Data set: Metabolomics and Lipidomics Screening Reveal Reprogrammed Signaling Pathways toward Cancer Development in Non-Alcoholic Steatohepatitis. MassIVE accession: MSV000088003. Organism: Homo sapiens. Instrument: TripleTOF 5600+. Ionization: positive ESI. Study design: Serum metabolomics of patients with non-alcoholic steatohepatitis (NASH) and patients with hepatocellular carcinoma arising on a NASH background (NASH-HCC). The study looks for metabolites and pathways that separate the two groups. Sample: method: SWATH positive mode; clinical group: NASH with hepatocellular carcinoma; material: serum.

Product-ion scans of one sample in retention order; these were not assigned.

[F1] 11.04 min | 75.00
53.001 (0.13) / 56.049 (0.04) / 57.066 (0.07) / 59.049 (1.00) / 60.081 (0.07) / 61.026 (0.04) / 61.041 (0.07) / 69.045 (0.14)

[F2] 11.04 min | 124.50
58.064 (0.45) / 59.047 (0.26) / 59.072 (0.12) / 65.038 (0.10) / 69.044 (0.08) / 70.064 (0.13) / 72.079 (0.18) / 73.062 (0.12) / 77.037 (0.10) / 79.047 (0.08) / 86.094 (0.09) / 111.076 (0.09) / 114.063 (0.11) / 117.070 (0.14) / 118.084 (1.00) / 119.088 (0.10) / 121.031 (0.20) / 122.094 (0.20)

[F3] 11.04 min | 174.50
73.064 (0.50) / 93.067 (0.37) / 97.969 (0.36) / 112.894 (0.43) / 135.041 (0.41) / 135.100 (0.65) / 147.117 (0.38) / 149.020 (0.85) / 149.110 (0.45) / 152.143 (0.37) / 156.079 (0.57) / 157.079 (0.49) / 161.062 (0.46) / 162.113 (1.00) / 163.038 (0.54) / 163.122 (0.40) / 170.099 (0.53) / 171.100 (0.40)

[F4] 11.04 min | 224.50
91.050 (0.18) / 93.070 (0.16) / 129.070 (0.17) / 141.000 (0.18) / 145.102 (0.16) / 149.023 (0.55) / 159.064 (0.35) / 177.126 (0.19) / 189.136 (0.16) / 195.131 (0.14) / 203.062 (0.32) / 205.126 (0.16) / 205.158 (1.00) / 206.164 (0.27) / 209.142 (0.19) / 217.174 (0.15) / 219.175 (0.42) / 220.185 (0.41)

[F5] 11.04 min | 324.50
85.029 (0.24) / 112.896 (0.20) / 213.104 (0.14) / 215.119 (0.91) / 216.121 (0.21) / 241.107 (0.16) / 247.143 (0.17) / 256.118 (0.14) / 269.134 (0.14) / 283.109 (0.17) / 291.141 (0.19) / 297.130 (0.15) / 300.210 (0.16) / 307.094 (0.14) / 309.205 (0.20) / 310.205 (1.00) / 311.209 (0.21) / 315.136 (0.54)

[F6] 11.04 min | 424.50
207.036 (0.12) / 221.081 (0.15) / 229.184 (0.13) / 259.174 (0.12) / 295.100 (0.12) / 321.261 (0.12) / 339.269 (0.29) / 341.009 (0.24) / 385.202 (0.19) / 405.217 (0.19) / 409.189 (0.21) / 411.182 (0.17) / 412.301 (0.18) / 413.275 (0.16) / 414.200 (0.12) / 414.300 (1.00) / 415.161 (0.36) / 415.303 (0.48)

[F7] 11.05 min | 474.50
147.064 (0.31) / 221.084 (0.33) / 281.050 (0.23) / 324.990 (0.22) / 341.016 (1.00) / 342.020 (0.34) / 343.016 (0.31) / 369.121 (0.22) / 429.085 (0.79) / 430.091 (0.39) / 431.090 (0.27) / 445.118 (0.97) / 446.119 (0.49) / 447.128 (0.27) / 448.132 (0.23) / 453.200 (0.23) / 461.188 (0.30) / 462.144 (0.30)

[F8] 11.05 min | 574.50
375.184 (0.33) / 376.180 (0.11) / 391.148 (0.38) / 470.267 (0.11) / 551.213 (0.33) / 551.362 (0.14) / 553.241 (0.15) / 553.317 (0.13) / 555.245 (0.13) / 559.483 (0.12) / 560.276 (0.26) / 561.362 (0.11) / 564.359 (0.18) / 565.252 (0.18) / 567.188 (1.00) / 568.195 (0.32) / 568.258 (0.12) / 570.303 (0.12)

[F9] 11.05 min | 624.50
221.083 (0.12) / 281.053 (0.10) / 355.069 (0.29) / 356.073 (0.14) / 357.074 (0.13) / 414.300 (1.00) / 415.302 (0.39) / 432.307 (0.56) / 433.311 (0.15) / 450.321 (0.39) / 472.308 (0.15) / 610.179 (0.52) / 611.181 (0.28) / 612.189 (0.22) / 613.191 (0.12) / 613.329 (0.10) / 615.312 (0.13) / 619.253 (0.12)

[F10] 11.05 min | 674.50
299.142 (0.08) / 341.014 (0.07) / 429.096 (0.10) / 429.165 (0.12) / 488.277 (0.18) / 510.261 (0.08) / 649.252 (0.12) / 653.329 (0.10) / 655.350 (0.09) / 657.345 (0.16) / 658.359 (0.08) / 659.363 (0.08) / 664.311 (1.00) / 665.324 (0.29) / 666.319 (0.19) / 667.336 (0.10) / 668.348 (0.07) / 669.358 (0.09)

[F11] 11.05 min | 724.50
177.086 (0.26) / 685.392 (0.26) / 699.785 (0.56) / 701.195 (0.26) / 701.368 (0.26) / 702.274 (0.76) / 703.265 (0.41) / 713.303 (0.40) / 715.275 (0.27) / 716.369 (0.30) / 717.368 (0.43) / 718.414 (0.28) / 719.229 (1.00) / 719.371 (0.27) / 720.245 (0.36) / 720.412 (0.52) / 721.240 (0.40) / 722.369 (0.30)

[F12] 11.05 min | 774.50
661.306 (0.41) / 724.263 (0.43) / 751.449 (0.41) / 755.349 (0.55) / 756.391 (0.38) / 756.629 (0.38) / 757.349 (0.52) / 758.212 (0.50) / 759.195 (0.66) / 759.254 (0.50) / 759.328 (0.44) / 760.225 (0.91) / 762.336 (0.69) / 764.464 (1.00) / 766.672 (0.67) / 769.433 (0.55) / 772.236 (0.50) / 772.350 (0.67)

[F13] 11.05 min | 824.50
782.244 (0.56) / 801.396 (0.57) / 804.344 (0.46) / 808.493 (1.00) / 808.825 (0.64) / 809.352 (0.43) / 809.482 (0.64) / 810.384 (0.43) / 812.193 (0.50) / 813.435 (0.71) / 814.388 (0.57) / 815.121 (0.57) / 817.457 (0.36) / 817.548 (0.43) / 818.366 (0.57) / 818.468 (0.86) / 820.448 (0.86) / 822.488 (0.36)

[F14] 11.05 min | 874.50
853.317 (0.59) / 853.439 (0.83) / 858.155 (0.43) / 858.485 (0.51) / 859.227 (0.48) / 859.451 (0.51) / 860.416 (0.48) / 860.924 (0.43) / 861.446 (1.00) / 862.442 (0.48) / 862.940 (0.48) / 864.498 (0.59) / 865.430 (0.48) / 868.360 (0.43) / 868.447 (0.57) / 869.415 (0.95) / 871.698 (0.46) / 872.721 (0.70)

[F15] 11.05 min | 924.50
903.465 (0.38) / 904.486 (0.43) / 905.481 (0.78) / 906.313 (0.54) / 906.479 (0.83) / 907.347 (0.53) / 908.070 (0.37) / 909.459 (0.37) / 909.564 (0.57) / 910.267 (0.40) / 912.541 (1.00) / 913.440 (1.00) / 916.750 (0.73) / 917.439 (0.40) / 918.562 (0.75) / 919.793 (0.44) / 921.996 (0.81) / 922.532 (0.81)

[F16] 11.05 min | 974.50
954.368 (0.71) / 956.489 (0.71) / 956.569 (0.53) / 957.470 (0.50) / 957.585 (0.61) / 960.571 (0.72) / 961.624 (0.64) / 963.078 (0.50) / 963.504 (0.89) / 963.709 (0.54) / 964.380 (0.50) / 965.271 (0.85) / 968.512 (0.50) / 969.030 (0.64) / 969.523 (1.00) / 969.784 (0.90) / 971.416 (0.97) / 971.568 (0.57)

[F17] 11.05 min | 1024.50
776.390 (0.44) / 992.563 (0.56) / 1001.185 (0.74) / 1001.584 (0.43) / 1002.228 (0.42) / 1002.500 (0.57) / 1003.629 (0.57) / 1007.443 (0.78) / 1009.358 (0.50) / 1009.607 (0.64) / 1010.255 (0.50) / 1011.495 (0.64) / 1014.347 (0.64) / 1016.621 (0.93) / 1016.853 (1.00) / 1020.382 (0.43) / 1021.400 (0.43) / 1022.529 (0.90)

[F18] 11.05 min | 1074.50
1053.565 (0.47) / 1053.629 (0.56) / 1054.579 (0.67) / 1059.163 (0.70) / 1059.496 (0.53) / 1059.701 (0.47) / 1060.260 (0.53) / 1063.073 (0.53) / 1063.529 (0.59) / 1065.518 (0.68) / 1066.538 (0.50) / 1068.389 (0.41) / 1068.572 (1.00) / 1069.724 (0.47) / 1070.910 (0.41) / 1071.632 (0.41) / 1071.865 (0.50) / 1071.967 (0.59)

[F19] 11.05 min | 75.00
53.002 (0.10) / 55.055 (0.05) / 57.070 (0.06) / 59.049 (1.00) / 60.052 (0.08) / 61.028 (0.17) / 68.054 (0.04) / 69.045 (0.11) / 70.063 (0.07) / 72.082 (0.06) / 73.062 (0.05)

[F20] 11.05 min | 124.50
55.052 (0.07) / 58.065 (0.24) / 59.048 (0.40) / 65.038 (0.07) / 69.036 (0.07) / 69.069 (0.09) / 72.079 (0.08) / 73.063 (0.23) / 79.053 (0.10) / 91.054 (0.09) / 109.074 (0.08) / 114.091 (0.10) / 117.069 (0.06) / 118.085 (1.00) / 119.087 (0.13) / 120.076 (0.07) / 121.026 (0.17) / 122.092 (0.08)

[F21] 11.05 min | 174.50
69.071 (0.33) / 77.040 (0.39) / 81.071 (0.40) / 84.959 (0.90) / 91.052 (0.41) / 93.066 (0.40) / 117.061 (0.48) / 120.081 (0.37) / 130.070 (0.57) / 135.046 (0.47) / 145.102 (0.59) / 149.022 (1.00) / 149.121 (0.45) / 157.088 (0.35) / 159.070 (0.39) / 162.109 (0.63) / 163.122 (0.33) / 170.095 (0.70)

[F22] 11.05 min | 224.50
69.071 (0.20) / 73.065 (0.22) / 93.071 (0.27) / 119.086 (0.24) / 129.068 (0.23) / 133.100 (0.19) / 135.080 (0.21) / 149.025 (0.83) / 159.068 (0.32) / 161.099 (0.19) / 165.057 (0.30) / 203.064 (0.36) / 204.143 (0.21) / 205.162 (1.00) / 206.161 (0.21) / 214.088 (0.26) / 219.177 (0.22) / 220.185 (0.31)

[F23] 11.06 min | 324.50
85.028 (0.33) / 112.896 (0.32) / 133.091 (0.19) / 149.094 (0.18) / 187.120 (0.24) / 215.118 (1.00) / 216.117 (0.31) / 251.133 (0.17) / 255.117 (0.23) / 269.132 (0.29) / 287.138 (0.29) / 295.233 (0.17) / 301.151 (0.27) / 305.098 (0.19) / 310.204 (0.79) / 311.210 (0.33) / 315.136 (0.93) / 316.144 (0.31)

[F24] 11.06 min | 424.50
133.095 (0.10) / 185.123 (0.09) / 207.031 (0.13) / 221.085 (0.12) / 295.110 (0.09) / 321.257 (0.09) / 339.267 (0.14) / 363.215 (0.16) / 385.198 (0.10) / 401.208 (0.09) / 402.173 (0.10) / 407.192 (0.09) / 413.155 (0.16) / 414.176 (0.12) / 414.301 (1.00) / 415.158 (0.14) / 415.296 (0.29) / 422.310 (0.15)

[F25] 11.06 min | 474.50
147.066 (0.21) / 221.086 (0.34) / 341.019 (0.99) / 342.026 (0.40) / 343.019 (0.23) / 369.131 (0.21) / 429.089 (1.00) / 430.096 (0.40) / 431.089 (0.46) / 445.119 (0.92) / 446.124 (0.57) / 447.117 (0.33) / 453.201 (0.35) / 461.189 (0.26) / 462.158 (0.22) / 463.139 (0.23) / 464.151 (0.23) / 472.257 (0.36)

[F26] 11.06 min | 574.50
375.177 (0.26) / 391.148 (0.41) / 392.163 (0.11) / 543.264 (0.11) / 551.217 (0.23) / 552.208 (0.12) / 553.319 (0.11) / 555.304 (0.11) / 565.296 (0.12) / 566.250 (0.09) / 566.359 (0.09) / 567.188 (1.00) / 567.295 (0.10) / 568.188 (0.25) / 569.255 (0.08) / 570.227 (0.10) / 570.276 (0.14) / 571.247 (0.14)

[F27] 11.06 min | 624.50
355.069 (0.33) / 356.072 (0.12) / 357.069 (0.12) / 414.300 (1.00) / 415.307 (0.34) / 432.311 (0.49) / 433.315 (0.11) / 450.323 (0.32) / 451.330 (0.10) / 472.299 (0.11) / 608.356 (0.10) / 609.357 (0.09) / 610.182 (0.62) / 611.185 (0.21) / 612.180 (0.24) / 613.190 (0.11) / 614.182 (0.14) / 615.311 (0.10)

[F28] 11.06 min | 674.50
299.135 (0.09) / 342.022 (0.06) / 429.095 (0.10) / 429.169 (0.07) / 488.273 (0.32) / 489.285 (0.08) / 649.256 (0.20) / 653.295 (0.08) / 653.360 (0.08) / 654.310 (0.08) / 655.353 (0.09) / 664.308 (1.00) / 665.316 (0.43) / 666.310 (0.24) / 667.337 (0.12) / 669.312 (0.08) / 670.320 (0.10) / 671.371 (0.07)

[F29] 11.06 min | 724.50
685.403 (0.46) / 687.217 (0.84) / 688.227 (0.61) / 700.784 (0.51) / 701.369 (0.66) / 702.269 (1.00) / 702.413 (0.42) / 703.271 (0.59) / 704.261 (0.47) / 704.414 (0.38) / 706.219 (0.38) / 713.368 (0.56) / 717.365 (0.75) / 718.350 (0.81) / 719.238 (0.52) / 720.239 (0.36) / 721.250 (0.50) / 722.401 (0.50)

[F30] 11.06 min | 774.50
751.345 (0.54) / 755.395 (0.46) / 756.471 (0.53) / 758.216 (0.72) / 759.240 (0.53) / 760.234 (0.57) / 761.230 (0.42) / 762.213 (0.51) / 763.350 (0.34) / 764.467 (1.00) / 765.259 (0.34) / 767.285 (0.46) / 767.423 (0.45) / 768.207 (0.34) / 769.239 (0.34) / 769.399 (0.76) / 770.299 (0.34) / 771.416 (0.42)

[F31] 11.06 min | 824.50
801.306 (0.40) / 801.407 (0.51) / 803.446 (0.40) / 805.404 (0.69) / 806.459 (0.66) / 807.389 (0.41) / 808.482 (0.82) / 809.459 (0.61) / 811.338 (0.46) / 813.341 (0.72) / 813.433 (0.51) / 814.440 (0.82) / 815.417 (0.62) / 817.432 (1.00) / 819.412 (0.49) / 820.905 (0.56) / 821.387 (0.54) / 822.491 (0.41)

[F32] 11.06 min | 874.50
740.172 (0.52) / 847.515 (0.49) / 853.984 (0.50) / 857.438 (0.59) / 858.420 (0.62) / 860.448 (0.57) / 860.732 (0.56) / 861.141 (0.65) / 861.462 (0.82) / 863.405 (0.69) / 863.811 (0.63) / 865.443 (0.56) / 866.773 (0.50) / 870.540 (0.50) / 870.836 (1.00) / 871.146 (0.57) / 871.435 (0.79) / 872.486 (0.76)

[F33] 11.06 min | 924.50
603.540 (0.30) / 605.552 (0.41) / 782.193 (0.35) / 869.798 (0.33) / 902.369 (0.33) / 902.688 (0.33) / 905.466 (1.00) / 906.252 (0.35) / 906.487 (0.37) / 907.297 (0.32) / 907.534 (0.34) / 908.419 (0.37) / 909.252 (0.37) / 911.330 (0.45) / 913.459 (0.69) / 913.550 (0.48) / 921.511 (0.49) / 922.003 (0.60)

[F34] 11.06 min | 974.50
956.777 (0.55) / 958.496 (0.47) / 961.659 (0.55) / 962.187 (0.53) / 963.117 (0.50) / 963.525 (0.50) / 963.893 (0.50) / 964.118 (0.72) / 964.537 (0.94) / 965.533 (0.50) / 966.025 (0.69) / 966.403 (0.50) / 966.807 (0.50) / 968.586 (0.61) / 969.472 (0.45) / 969.851 (0.61) / 972.320 (0.50) / 972.588 (1.00)

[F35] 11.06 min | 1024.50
999.625 (0.59) / 1000.605 (0.73) / 1007.260 (0.46) / 1008.522 (0.79) / 1009.547 (1.00) / 1010.069 (0.46) / 1010.300 (0.50) / 1011.457 (0.59) / 1012.681 (0.60) / 1012.982 (0.73) / 1014.546 (0.76) / 1015.444 (0.83) / 1016.574 (0.53) / 1016.650 (0.50) / 1018.456 (0.93) / 1021.265 (0.50) / 1021.544 (0.77) / 1022.532 (0.97)

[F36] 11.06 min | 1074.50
1052.603 (0.73) / 1055.535 (0.86) / 1059.410 (0.66) / 1060.009 (0.53) / 1060.668 (1.00) / 1060.872 (0.50) / 1061.640 (0.67) / 1062.688 (0.57) / 1064.030 (0.64) / 1065.604 (0.64) / 1065.907 (0.60) / 1066.516 (0.50) / 1067.546 (0.64) / 1068.630 (0.60) / 1069.171 (0.60) / 1069.890 (0.53) / 1071.540 (0.64) / 1071.685 (0.91)

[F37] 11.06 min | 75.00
53.002 (0.10) / 53.041 (0.08) / 53.997 (0.04) / 57.059 (0.07) / 59.050 (1.00) / 60.052 (0.05) / 60.081 (0.04) / 61.040 (0.11) / 67.055 (0.04) / 69.047 (0.16) / 70.065 (0.05) / 72.082 (0.05)

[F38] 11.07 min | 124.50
55.056 (0.19) / 57.070 (0.17) / 58.065 (1.00) / 59.049 (0.45) / 59.072 (0.17) / 61.030 (0.18) / 65.040 (0.38) / 67.049 (0.14) / 69.072 (0.13) / 70.065 (0.17) / 72.081 (0.19) / 73.067 (0.24) / 77.041 (0.33) / 91.056 (0.22) / 108.080 (0.15) / 109.079 (0.23) / 118.086 (0.88) / 120.059 (0.29)

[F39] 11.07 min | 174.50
84.960 (0.58) / 91.056 (0.46) / 115.056 (0.49) / 127.077 (0.52) / 133.066 (0.64) / 135.044 (0.59) / 149.026 (1.00) / 149.120 (0.43) / 150.031 (0.65) / 158.101 (0.58) / 159.077 (0.41) / 161.096 (0.57) / 162.114 (0.95) / 163.040 (0.67) / 163.122 (0.53) / 170.097 (0.50) / 171.095 (0.41) / 171.147 (0.51)

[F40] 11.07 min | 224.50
73.065 (0.23) / 129.073 (0.20) / 141.001 (0.20) / 149.023 (0.85) / 149.137 (0.18) / 158.026 (0.24) / 159.066 (0.23) / 165.057 (0.22) / 195.137 (0.19) / 203.065 (0.38) / 203.140 (0.17) / 205.158 (1.00) / 206.164 (0.24) / 207.179 (0.32) / 211.122 (0.16) / 217.107 (0.22) / 219.176 (0.24) / 220.184 (0.45)

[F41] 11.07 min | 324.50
112.893 (0.17) / 187.124 (0.15) / 199.168 (0.12) / 215.115 (0.38) / 255.122 (0.27) / 269.127 (0.14) / 283.184 (0.12) / 284.196 (0.18) / 301.130 (0.22) / 302.151 (0.16) / 309.224 (0.27) / 310.201 (1.00) / 311.206 (0.26) / 313.133 (0.19) / 313.236 (0.15) / 315.132 (0.49) / 316.131 (0.15) / 317.120 (0.19)

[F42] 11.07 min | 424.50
133.089 (0.16) / 177.111 (0.17) / 207.032 (0.18) / 221.086 (0.21) / 295.109 (0.16) / 339.270 (0.21) / 363.214 (0.16) / 385.197 (0.14) / 401.168 (0.18) / 409.182 (0.19) / 411.215 (0.17) / 412.281 (0.21) / 413.298 (0.14) / 414.299 (1.00) / 415.164 (0.37) / 415.299 (0.28) / 416.172 (0.14) / 416.271 (0.21)

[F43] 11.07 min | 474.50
147.069 (0.24) / 207.033 (0.22) / 341.018 (1.00) / 342.019 (0.25) / 369.126 (0.24) / 429.085 (0.69) / 430.088 (0.26) / 431.088 (0.24) / 445.119 (0.87) / 446.118 (0.34) / 451.216 (0.24) / 457.214 (0.24) / 461.167 (0.26) / 462.150 (0.28) / 462.285 (0.24) / 465.240 (0.19) / 469.250 (0.21) / 472.251 (0.31)

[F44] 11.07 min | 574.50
133.085 (0.17) / 343.158 (0.28) / 375.175 (0.40) / 391.152 (0.43) / 551.208 (0.23) / 553.285 (0.40) / 555.168 (0.27) / 559.317 (0.16) / 561.347 (0.19) / 562.312 (0.19) / 564.226 (0.16) / 564.360 (0.31) / 565.379 (0.21) / 566.269 (0.16) / 567.191 (1.00) / 568.189 (0.50) / 569.177 (0.27) / 569.286 (0.38)

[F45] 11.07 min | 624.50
221.085 (0.10) / 355.073 (0.27) / 356.069 (0.11) / 357.070 (0.10) / 414.302 (1.00) / 415.300 (0.23) / 432.315 (0.51) / 433.320 (0.14) / 450.327 (0.36) / 472.307 (0.16) / 606.168 (0.08) / 607.306 (0.10) / 610.188 (0.58) / 611.182 (0.44) / 612.185 (0.22) / 613.184 (0.08) / 613.243 (0.09) / 618.389 (0.12)

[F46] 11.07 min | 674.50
299.136 (0.08) / 341.013 (0.07) / 355.074 (0.07) / 429.093 (0.09) / 448.310 (0.07) / 488.279 (0.17) / 631.248 (0.09) / 649.256 (0.15) / 651.239 (0.07) / 652.401 (0.09) / 653.326 (0.08) / 655.344 (0.08) / 657.252 (0.08) / 658.254 (0.07) / 663.407 (0.12) / 664.314 (1.00) / 665.310 (0.48) / 666.317 (0.18)

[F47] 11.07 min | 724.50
687.197 (0.59) / 693.394 (0.48) / 701.381 (0.85) / 702.282 (0.78) / 703.283 (0.53) / 704.264 (0.50) / 706.426 (0.55) / 707.418 (0.51) / 708.261 (0.58) / 709.432 (0.55) / 711.334 (0.55) / 713.307 (0.46) / 713.392 (0.42) / 717.363 (0.90) / 719.240 (1.00) / 720.241 (0.74) / 720.431 (0.74) / 722.406 (0.42)

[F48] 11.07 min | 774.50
620.408 (0.38) / 740.242 (0.50) / 751.458 (0.37) / 753.278 (0.37) / 758.223 (1.00) / 758.376 (0.37) / 759.223 (0.58) / 759.293 (0.37) / 759.399 (0.60) / 760.381 (0.35) / 761.406 (0.44) / 764.475 (0.54) / 765.461 (0.37) / 768.497 (0.49) / 770.451 (0.42) / 771.365 (0.35) / 771.894 (0.37) / 772.451 (0.38)

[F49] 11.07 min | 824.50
549.489 (0.66) / 740.275 (0.39) / 756.342 (0.60) / 804.435 (0.55) / 806.455 (0.27) / 807.514 (0.34) / 808.480 (0.83) / 809.487 (1.00) / 809.854 (0.62) / 812.494 (0.42) / 813.714 (0.28) / 815.447 (0.83) / 817.174 (0.52) / 817.465 (0.48) / 818.280 (0.62) / 819.466 (0.28) / 820.799 (0.42) / 822.414 (0.28)

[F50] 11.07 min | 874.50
552.517 (0.41) / 577.521 (0.82) / 578.529 (1.00) / 579.533 (0.82) / 605.563 (0.48) / 851.391 (0.42) / 852.815 (0.47) / 855.408 (0.48) / 855.559 (0.57) / 856.370 (0.41) / 856.479 (0.44) / 857.436 (0.47) / 858.688 (0.81) / 860.330 (0.44) / 861.460 (0.81) / 862.458 (0.51) / 866.349 (0.45) / 868.485 (0.49)

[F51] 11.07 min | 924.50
896.383 (0.62) / 902.394 (0.75) / 903.470 (1.00) / 904.497 (0.69) / 904.778 (0.63) / 905.455 (0.98) / 908.819 (0.69) / 910.412 (0.63) / 910.805 (0.73) / 911.485 (0.63) / 912.351 (0.64) / 912.547 (0.57) / 913.453 (0.85) / 915.500 (0.75) / 916.318 (0.57) / 917.461 (0.85) / 917.832 (0.57) / 922.006 (0.95)

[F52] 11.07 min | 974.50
953.067 (0.42) / 954.323 (0.32) / 956.589 (0.48) / 957.433 (0.28) / 957.529 (0.64) / 958.488 (0.65) / 959.486 (0.68) / 962.315 (0.44) / 963.083 (0.32) / 963.516 (0.32) / 964.548 (0.48) / 964.848 (0.57) / 965.230 (0.57) / 965.523 (1.00) / 966.509 (0.53) / 970.256 (0.39) / 972.296 (0.32) / 972.514 (0.32)

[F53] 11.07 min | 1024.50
1002.567 (0.48) / 1004.584 (0.27) / 1005.581 (0.39) / 1006.425 (0.35) / 1007.491 (0.27) / 1009.585 (0.23) / 1010.838 (0.23) / 1011.570 (0.43) / 1012.235 (0.27) / 1012.559 (0.27) / 1012.606 (0.31) / 1015.423 (0.27) / 1015.554 (0.39) / 1016.620 (0.55) / 1017.264 (0.23) / 1018.454 (0.53) / 1021.253 (0.27) / 1021.537 (1.00)

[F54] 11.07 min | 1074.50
1052.421 (0.67) / 1052.577 (0.60) / 1053.528 (0.90) / 1054.580 (0.67) / 1055.502 (0.50) / 1056.595 (0.53) / 1057.306 (0.73) / 1058.937 (0.60) / 1059.782 (1.00) / 1059.975 (0.53) / 1061.620 (0.93) / 1064.564 (0.60) / 1066.104 (0.54) / 1067.400 (0.74) / 1068.263 (0.74) / 1070.563 (0.68) / 1071.713 (0.67) / 1072.912 (0.60)

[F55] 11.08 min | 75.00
53.000 (0.05) / 53.037 (0.05) / 58.023 (0.04) / 58.064 (0.04) / 59.049 (1.00) / 60.048 (0.07) / 60.081 (0.06) / 61.036 (0.09) / 69.044 (0.17) / 70.063 (0.05) / 72.040 (0.05) / 72.079 (0.05) / 73.061 (0.03)

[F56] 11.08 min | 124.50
58.066 (0.82) / 59.050 (0.51) / 59.075 (0.19) / 65.039 (0.20) / 67.056 (0.10) / 70.067 (0.16) / 73.064 (0.21) / 77.039 (0.14) / 80.051 (0.11) / 84.959 (0.25) / 91.055 (0.11) / 92.050 (0.09) / 103.055 (0.12) / 118.088 (1.00) / 119.087 (0.14) / 121.031 (0.15) / 121.090 (0.10) / 122.097 (0.21)

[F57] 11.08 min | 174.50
84.958 (0.46) / 112.894 (0.37) / 115.053 (0.65) / 121.032 (0.47) / 135.045 (0.59) / 139.110 (0.52) / 143.084 (0.48) / 145.074 (0.56) / 149.021 (0.83) / 151.107 (0.58) / 153.129 (0.68) / 155.103 (0.47) / 161.101 (0.40) / 162.111 (1.00) / 163.043 (0.80) / 163.128 (0.72) / 165.135 (0.40) / 170.093 (0.57)

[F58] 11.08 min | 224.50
112.894 (0.16) / 125.011 (0.14) / 129.066 (0.20) / 149.021 (0.88) / 155.068 (0.17) / 159.063 (0.27) / 165.055 (0.14) / 195.123 (0.20) / 203.060 (0.32) / 205.158 (1.00) / 206.161 (0.18) / 207.166 (0.22) / 212.163 (0.30) / 213.145 (0.16) / 217.100 (0.37) / 219.174 (0.32) / 220.180 (0.46) / 222.112 (0.18)

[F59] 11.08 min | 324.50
85.028 (0.49) / 112.896 (0.28) / 133.086 (0.20) / 201.109 (0.22) / 215.119 (1.00) / 216.122 (0.22) / 221.141 (0.52) / 246.127 (0.26) / 251.036 (0.20) / 251.136 (0.24) / 252.141 (0.24) / 301.134 (0.48) / 302.152 (0.34) / 309.206 (0.34) / 310.202 (0.91) / 312.176 (0.30) / 315.135 (0.71) / 316.137 (0.20)

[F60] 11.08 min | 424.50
112.896 (0.16) / 149.026 (0.11) / 185.119 (0.13) / 207.034 (0.16) / 281.054 (0.12) / 321.259 (0.14) / 401.174 (0.23) / 409.185 (0.15) / 411.234 (0.13) / 412.300 (0.14) / 413.277 (0.11) / 413.305 (0.14) / 414.303 (1.00) / 415.154 (0.23) / 415.253 (0.17) / 415.314 (0.32) / 417.184 (0.12) / 419.228 (0.11)

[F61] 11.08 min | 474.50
147.064 (0.23) / 221.084 (0.29) / 229.086 (0.22) / 295.098 (0.22) / 314.177 (0.37) / 341.014 (1.00) / 342.017 (0.43) / 343.025 (0.24) / 369.127 (0.22) / 429.088 (0.76) / 430.086 (0.23) / 445.121 (0.86) / 446.122 (0.40) / 447.111 (0.34) / 453.213 (0.25) / 459.172 (0.23) / 462.150 (0.23) / 470.272 (0.20)

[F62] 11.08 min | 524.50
147.067 (0.18) / 197.081 (0.61) / 281.050 (1.00) / 282.052 (0.26) / 283.048 (0.22) / 335.183 (0.21) / 353.195 (0.16) / 414.300 (0.47) / 415.039 (0.28) / 497.321 (0.19) / 503.106 (0.59) / 504.116 (0.18) / 504.269 (0.33) / 507.164 (0.16) / 510.221 (0.21) / 519.150 (0.32) / 520.323 (0.22) / 521.140 (0.17)

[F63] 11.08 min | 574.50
133.088 (0.18) / 341.273 (0.13) / 375.185 (0.28) / 391.158 (0.32) / 470.274 (0.17) / 551.216 (0.42) / 557.264 (0.21) / 559.250 (0.15) / 560.315 (0.16) / 561.345 (0.23) / 564.317 (0.14) / 565.239 (0.21) / 565.288 (0.19) / 567.186 (1.00) / 567.342 (0.17) / 568.192 (0.23) / 569.185 (0.15) / 569.314 (0.21)

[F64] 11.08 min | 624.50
221.085 (0.20) / 339.267 (0.13) / 355.069 (0.46) / 356.074 (0.13) / 357.074 (0.09) / 412.974 (0.10) / 414.303 (1.00) / 415.304 (0.42) / 432.314 (0.50) / 433.316 (0.17) / 450.326 (0.29) / 451.331 (0.12) / 472.303 (0.12) / 610.189 (0.46) / 611.189 (0.34) / 612.197 (0.30) / 613.197 (0.14) / 613.339 (0.11)

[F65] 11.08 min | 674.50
429.090 (0.12) / 488.276 (0.32) / 489.283 (0.08) / 649.256 (0.16) / 651.329 (0.21) / 652.419 (0.08) / 655.258 (0.09) / 657.244 (0.09) / 657.354 (0.10) / 662.393 (0.12) / 664.306 (1.00) / 665.309 (0.42) / 667.231 (0.09) / 667.335 (0.12) / 668.245 (0.09) / 670.186 (0.09) / 671.327 (0.12) / 672.347 (0.08)

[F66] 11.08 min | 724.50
687.231 (0.34) / 700.780 (0.54) / 701.370 (0.60) / 702.257 (0.77) / 703.244 (0.56) / 703.322 (0.60) / 705.306 (0.48) / 706.192 (0.36) / 706.395 (0.42) / 711.295 (0.44) / 712.313 (0.60) / 713.346 (0.59) / 714.360 (0.59) / 715.308 (0.39) / 717.357 (0.41) / 718.361 (0.61) / 719.234 (1.00) / 720.226 (0.71)

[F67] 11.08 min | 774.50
281.050 (0.23) / 283.045 (0.29) / 504.102 (0.26) / 751.363 (0.28) / 753.474 (0.40) / 754.432 (0.24) / 757.377 (0.26) / 758.227 (1.00) / 759.227 (0.58) / 759.421 (0.40) / 760.203 (0.34) / 761.219 (0.24) / 761.399 (0.50) / 763.391 (0.28) / 764.428 (0.36) / 764.472 (0.60) / 767.310 (0.28) / 769.387 (0.40)

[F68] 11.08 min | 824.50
320.706 (0.45) / 761.259 (0.36) / 801.385 (0.61) / 802.389 (0.66) / 804.427 (0.47) / 805.421 (1.00) / 806.389 (0.37) / 806.456 (0.53) / 807.449 (0.37) / 808.508 (0.48) / 810.335 (0.56) / 810.511 (0.68) / 811.358 (0.58) / 813.428 (0.53) / 815.136 (0.69) / 817.411 (0.32) / 818.457 (0.59) / 819.375 (0.35)

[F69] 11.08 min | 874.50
853.213 (0.55) / 855.213 (0.30) / 855.451 (0.28) / 859.409 (0.35) / 860.347 (0.37) / 860.696 (0.32) / 862.429 (1.00) / 862.603 (0.28) / 863.436 (0.27) / 864.161 (0.26) / 865.006 (0.28) / 865.545 (0.37) / 867.334 (0.28) / 869.462 (0.45) / 870.993 (0.39) / 871.483 (0.51) / 872.151 (0.27) / 872.512 (0.56)

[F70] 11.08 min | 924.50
824.412 (0.36) / 903.455 (0.33) / 905.458 (0.47) / 906.304 (0.33) / 906.424 (0.47) / 906.716 (0.42) / 906.865 (0.37) / 910.752 (0.47) / 911.472 (0.52) / 913.447 (0.85) / 913.549 (0.57) / 914.471 (0.43) / 918.409 (0.43) / 918.966 (0.61) / 921.224 (0.33) / 921.359 (0.38) / 921.509 (1.00) / 922.006 (0.99)

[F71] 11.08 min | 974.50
951.341 (0.58) / 952.592 (0.70) / 954.540 (0.36) / 957.477 (1.00) / 957.939 (0.68) / 958.471 (0.73) / 960.064 (0.68) / 960.734 (0.54) / 961.534 (0.55) / 962.523 (0.41) / 963.761 (0.77) / 964.403 (0.45) / 965.511 (0.50) / 966.190 (0.39) / 967.259 (0.50) / 971.557 (0.41) / 971.964 (0.68) / 972.135 (0.36)

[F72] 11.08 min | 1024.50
962.692 (0.37) / 1000.640 (0.33) / 1002.532 (0.46) / 1003.484 (0.42) / 1005.439 (0.34) / 1005.563 (0.47) / 1007.469 (0.34) / 1008.029 (0.57) / 1009.431 (0.38) / 1009.895 (0.38) / 1010.553 (0.57) / 1013.212 (0.34) / 1016.057 (0.38) / 1016.301 (0.34) / 1016.626 (0.38) / 1017.572 (0.76) / 1019.516 (0.40) / 1021.539 (1.00)

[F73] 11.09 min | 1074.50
1051.496 (0.27) / 1051.895 (0.32) / 1053.352 (0.24) / 1053.623 (0.24) / 1054.292 (0.27) / 1056.375 (0.36) / 1056.479 (0.39) / 1060.645 (0.88) / 1062.354 (0.36) / 1065.224 (0.36) / 1065.564 (1.00) / 1066.260 (0.36) / 1067.932 (0.26) / 1069.605 (0.32) / 1069.752 (0.38) / 1070.527 (0.47) / 1072.003 (0.23) / 1072.657 (0.24)

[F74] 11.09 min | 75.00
51.020 (0.05) / 53.001 (0.17) / 56.048 (0.04) / 59.048 (1.00) / 60.051 (0.07) / 60.079 (0.08) / 61.027 (0.05) / 69.042 (0.07) / 72.080 (0.04) / 73.066 (0.04)
